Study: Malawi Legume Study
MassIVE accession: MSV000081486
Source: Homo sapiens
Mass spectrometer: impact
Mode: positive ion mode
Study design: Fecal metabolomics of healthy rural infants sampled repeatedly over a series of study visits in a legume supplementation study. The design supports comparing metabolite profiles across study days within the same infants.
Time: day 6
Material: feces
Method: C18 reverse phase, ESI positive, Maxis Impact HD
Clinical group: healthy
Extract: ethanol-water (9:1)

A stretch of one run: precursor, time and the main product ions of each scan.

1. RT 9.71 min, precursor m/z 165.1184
m/z (Th) | Height %
124.0879 | 100.0
125.0746 | 21.8
148.0853 | 13.5
123.0949 | 9.4
107.0581 | 6.4
83.0513 | 4.8
80.0491 | 4.1
84.0431 | 3.9
95.0555 | 3.9
149.0748 | 3.8
126.0730 | 2.9

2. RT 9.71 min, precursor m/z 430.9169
m/z (Th) | Height %
226.9522 | 100.0
429.2866 | 50.4
428.3039 | 27.1
90.9786 | 26.8
158.9603 | 13.0
87.9766 | 8.9
362.9243 | 8.9
388.9942 | 8.9
184.8897 | 8.7
364.9859 | 8.4
410.9960 | 8.1
239.2055 | 7.9
250.1038 | 7.6
252.0753 | 7.3
316.9638 | 7.0
429.2117 | 6.8
258.0008 | 6.5
266.1039 | 6.5
294.9054 | 6.5
294.9571 | 6.5
428.2666 | 6.5
173.9859 | 5.7

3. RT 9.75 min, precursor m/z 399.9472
m/z (Th) | Height %
168.0384 | 100.0
147.0115 | 84.1
195.9699 | 70.5
170.0307 | 68.2
284.8145 | 59.1
133.0902 | 56.8
358.1837 | 56.8
398.3520 | 56.8
141.0951 | 54.6
325.2000 | 54.6
330.0031 | 54.6
277.1376 | 52.3
235.1283 | 50.0
177.0841 | 47.7
184.8892 | 47.7
233.0388 | 47.7
344.1539 | 47.7
213.1004 | 45.5
214.1186 | 43.2
355.1925 | 43.2
123.0412 | 40.9
308.2715 | 40.9

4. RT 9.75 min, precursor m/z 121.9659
m/z (Th) | Height %
121.9674 | 100.0
82.0682 | 18.6
96.0638 | 10.3

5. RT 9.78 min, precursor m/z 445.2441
m/z (Th) | Height %
445.2413 | 100.0
443.3331 | 64.7
443.2748 | 19.3
195.9697 | 14.2
226.9532 | 10.0
273.3112 | 8.5
158.9636 | 8.3
400.2473 | 8.1
342.2017 | 7.8
90.9753 | 7.4
331.9469 | 7.3
397.1766 | 6.7
255.0000 | 5.7
321.1192 | 5.7
271.9201 | 5.5
443.2139 | 5.5
170.0324 | 5.2
87.0429 | 4.7
232.9535 | 4.7
269.0896 | 4.7
315.0954 | 4.7
152.9633 | 4.5

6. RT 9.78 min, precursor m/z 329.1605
m/z (Th) | Height %
329.1565 | 100.0
90.9776 | 39.8
207.1220 | 19.2
158.9634 | 17.9
138.0503 | 12.5
327.2175 | 12.5
87.0447 | 11.5
191.0160 | 11.2
123.0411 | 9.7
83.0107 | 8.2
149.0689 | 7.9
184.0663 | 7.9
253.1803 | 7.6
255.1228 | 7.6
105.0047 | 6.4
87.9786 | 6.1
240.2636 | 6.1
327.1791 | 6.1
327.1343 | 5.8
190.9720 | 5.5
137.0560 | 5.2
191.0606 | 5.2

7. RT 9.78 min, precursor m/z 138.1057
m/z (Th) | Height %
138.1035 | 100.0
123.0693 | 14.8
96.0784 | 5.8
110.0703 | 4.9

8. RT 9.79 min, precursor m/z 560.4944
m/z (Th) | Height %
264.2699 | 100.0
546.5361 | 42.2
226.9539 | 35.3
158.9622 | 34.7
90.9795 | 31.8
123.0424 | 30.1
515.3365 | 26.6
326.8777 | 25.4
282.2804 | 24.9
227.0677 | 23.7
243.2910 | 22.0
258.0019 | 20.8
264.1775 | 20.2
227.9689 | 19.7
287.9633 | 19.7
264.2175 | 19.1
124.0789 | 17.9
213.0028 | 17.9
359.0352 | 17.3
443.7991 | 17.3
468.8814 | 17.3
178.1238 | 16.8

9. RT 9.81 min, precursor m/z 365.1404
m/z (Th) | Height %
365.1379 | 100.0
90.9771 | 34.5
226.9526 | 26.2
158.9665 | 18.3
137.0559 | 8.2
363.1729 | 7.8
231.0619 | 7.0
363.1437 | 6.7
195.9776 | 6.5
227.9543 | 6.3
305.1738 | 6.2
261.1633 | 5.7
132.9852 | 5.5
229.9858 | 5.5
272.1040 | 4.8
161.0194 | 4.7
239.0779 | 4.5
139.9572 | 4.3
108.9862 | 4.0
148.0125 | 4.0
157.0844 | 4.0
177.0181 | 4.0

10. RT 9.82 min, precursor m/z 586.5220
m/z (Th) | Height %
583.3925 | 100.0
586.5145 | 97.5
195.9693 | 93.7
226.9514 | 83.5
494.8911 | 65.8
584.3907 | 65.8
87.9792 | 59.5
494.9255 | 58.3
368.9333 | 53.2
260.9627 | 45.6
452.9742 | 45.6
455.9499 | 44.3
218.9223 | 43.0
323.9091 | 39.2
384.9123 | 39.2
583.2936 | 39.2
583.8972 | 38.0
217.0477 | 36.7
253.9250 | 36.7
331.9504 | 36.7
454.9142 | 36.7
582.3748 | 36.7

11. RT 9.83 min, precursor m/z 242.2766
m/z (Th) | Height %
90.9773 | 100.0
184.9967 | 51.4
200.2422 | 45.8
225.1356 | 44.5
132.0786 | 38.9
185.0978 | 36.1
185.1697 | 36.1
169.0746 | 29.2
190.8159 | 27.8
162.0779 | 25.0

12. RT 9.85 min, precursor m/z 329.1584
m/z (Th) | Height %
329.1595 | 100.0
90.9769 | 36.0
158.9650 | 20.0
207.1249 | 19.6
283.1733 | 9.4
123.0133 | 8.0
270.2878 | 7.0
267.1302 | 6.7
327.2662 | 6.7
327.1369 | 6.1
192.9126 | 5.5
197.0855 | 5.5
149.0602 | 4.4
190.9658 | 4.4
213.9725 | 4.3
327.3167 | 4.3
160.9646 | 4.1
258.9585 | 4.1
271.2762 | 4.1
132.9864 | 3.9
162.9067 | 3.9
191.0156 | 3.9
